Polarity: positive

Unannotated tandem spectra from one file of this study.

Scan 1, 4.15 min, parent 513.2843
TALL, 50-100% at m/z 149.0962; 115.0394; 69.0335.
MEDIUM, 10-50% at m/z 171.1167; 161.0960; 157.1008; 137.0959; 133.1013; 109.0649; 87.0443.

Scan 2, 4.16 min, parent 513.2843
TALL, 50-100% at m/z 365.2104; 215.0462; 149.0958; 139.0750; 115.0389; 69.0335.
MEDIUM, 10-50% at m/z 363.2325; 215.0713; 137.0958; 133.1007.

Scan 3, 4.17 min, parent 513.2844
TALL, 50-100% at m/z 215.0698; 215.0443; 69.0336.
MEDIUM, 10-50% at m/z 187.1119; 159.0787; 149.0957; 139.0756; 135.0799; 133.1011; 107.0856.

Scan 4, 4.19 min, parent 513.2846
TALL, 50-100% at m/z 221.0786; 182.4190; 111.2295.

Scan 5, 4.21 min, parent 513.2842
TALL, 50-100% at m/z 215.1377; 215.1112.
MEDIUM, 10-50% at m/z 453.3982; 418.4181; 393.9100; 315.7430; 304.2665; 258.9431; 97.9272; 91.0242.

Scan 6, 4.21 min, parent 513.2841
TALL, 50-100% at m/z 418.1880; 319.2887; 221.0763; 151.1714; 91.0542; 87.0804; 69.0336; 52.9160.
MEDIUM, 10-50% at m/z 143.9727.

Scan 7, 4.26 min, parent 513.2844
TALL, 50-100% at m/z 69.0336.
MEDIUM, 10-50% at m/z 440.7598; 292.8017; 221.0774; 210.2184; 173.0964; 149.0171.

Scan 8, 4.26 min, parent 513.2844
TALL, 50-100% at m/z 215.1368; 139.0757.
MEDIUM, 10-50% at m/z 272.1772; 215.1115; 215.0587; 165.0928; 142.8459; 136.8472; 69.0338.

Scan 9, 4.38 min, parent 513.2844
TALL, 50-100% at m/z 221.0810; 116.3252; 65.4553.
MEDIUM, 10-50% at m/z 78.4921; 68.8468; 66.0946; 55.2486; 53.1388.

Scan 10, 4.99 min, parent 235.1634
TALL, 50-100% at m/z 220.0728; 207.1014; 189.0908.
MEDIUM, 10-50% at m/z 217.0858; 193.0857; 192.0778; 191.1064; 176.0831; 165.0546; 163.1116.

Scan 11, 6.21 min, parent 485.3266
TALL, 50-100% at m/z 239.4494; 221.4523; 193.0881; 93.6095; 67.7728; 56.9590; 53.6452.

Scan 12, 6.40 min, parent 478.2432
TALL, 50-100% at m/z 309.6324; 164.1813; 144.1201; 68.3507; 66.2691; 52.2760; 50.2084.

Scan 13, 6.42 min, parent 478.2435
TALL, 50-100% at m/z 422.4257; 288.7977; 130.8621; 68.9951.

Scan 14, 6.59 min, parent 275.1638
TALL, 50-100% at m/z 125.0231; 88.0758; 70.0652; 69.0336; 57.0701.
MEDIUM, 10-50% at m/z 106.0861; 93.0700; 83.0128; 81.0701; 79.0543.

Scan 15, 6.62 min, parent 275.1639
TALL, 50-100% at m/z 275.1642; 257.2666; 125.0236; 88.0757.
MEDIUM, 10-50% at m/z 135.1170; 106.0863; 102.0916; 89.0789; 70.0652; 57.0701.

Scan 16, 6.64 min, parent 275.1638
TALL, 50-100% at m/z 88.0757; 70.0652; 57.0702.
MEDIUM, 10-50% at m/z 125.0237; 106.0864; 102.0912; 93.0699; 89.0790; 71.0856; 71.0685.

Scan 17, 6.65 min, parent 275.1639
TALL, 50-100% at m/z 275.1643; 257.2665; 125.0235; 106.0863; 88.0757.
MEDIUM, 10-50% at m/z 135.1169; 102.0912; 89.0788; 70.0651; 57.0702.

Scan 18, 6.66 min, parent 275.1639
TALL, 50-100% at m/z 88.0757; 70.0652; 57.0702.
MEDIUM, 10-50% at m/z 125.0231; 106.0864; 102.0915; 89.0791; 71.0856; 71.0686; 69.0335.

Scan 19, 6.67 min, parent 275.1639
TALL, 50-100% at m/z 275.1636; 257.2664; 125.0235; 106.0862; 88.0757.
MEDIUM, 10-50% at m/z 135.1169; 107.0901; 102.0912; 70.0651; 57.0701.

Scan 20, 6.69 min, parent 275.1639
TALL, 50-100% at m/z 88.0756; 70.0652; 57.0702.
MEDIUM, 10-50% at m/z 125.0231; 106.0866; 102.0913; 89.0791; 71.0687; 69.0336; 58.0734.

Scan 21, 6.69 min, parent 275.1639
TALL, 50-100% at m/z 275.1643; 257.2669; 106.0864; 88.0758.
MEDIUM, 10-50% at m/z 135.1169; 125.0232; 107.0893; 102.0913; 89.0789; 70.0652.

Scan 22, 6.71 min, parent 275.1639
TALL, 50-100% at m/z 88.0758; 70.0652; 57.0701.
MEDIUM, 10-50% at m/z 125.0231; 106.0862; 102.0914; 89.0787; 71.0855; 71.0684; 69.0334.

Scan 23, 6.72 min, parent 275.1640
TALL, 50-100% at m/z 275.1641; 257.2666; 125.0233; 106.0864; 88.0757.
MEDIUM, 10-50% at m/z 165.0543; 135.1165; 107.0896; 70.0653; 57.0700.

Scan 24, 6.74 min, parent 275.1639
TALL, 50-100% at m/z 88.0758; 70.0652; 57.0702.
MEDIUM, 10-50% at m/z 257.2669; 125.0234; 106.0864; 102.0913; 89.0791; 71.0857; 71.0686.

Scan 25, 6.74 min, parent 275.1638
TALL, 50-100% at m/z 275.1640; 257.2670; 125.0234; 106.0863; 88.0755.
MEDIUM, 10-50% at m/z 165.0540; 135.1167; 107.0899; 70.0651; 57.0701.

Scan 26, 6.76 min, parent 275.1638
TALL, 50-100% at m/z 125.0231; 88.0757; 70.0652; 57.0701.
MEDIUM, 10-50% at m/z 221.0804; 165.0542; 106.0862; 89.0786; 71.0857; 71.0686.

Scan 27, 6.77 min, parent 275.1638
TALL, 50-100% at m/z 275.1643; 257.2667; 125.0235.
MEDIUM, 10-50% at m/z 221.0838; 165.0547; 141.0544; 135.1167; 106.0862; 88.0757; 57.0700.

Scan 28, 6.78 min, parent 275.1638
TALL, 50-100% at m/z 125.0232; 88.0758; 70.0651; 69.0335; 57.0700.
MEDIUM, 10-50% at m/z 93.0699; 83.0128; 81.0697; 71.0857; 71.0684.

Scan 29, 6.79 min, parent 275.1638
TALL, 50-100% at m/z 275.1642; 257.2669; 125.0227.
MEDIUM, 10-50% at m/z 165.0551; 141.0547; 135.1162; 106.0864; 88.0758; 70.0653; 57.0700.

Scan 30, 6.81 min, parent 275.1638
TALL, 50-100% at m/z 125.0236; 88.0757; 70.0651.
MEDIUM, 10-50% at m/z 251.8199; 137.0597; 93.0701; 83.0127; 81.0701; 69.0335; 57.0700.
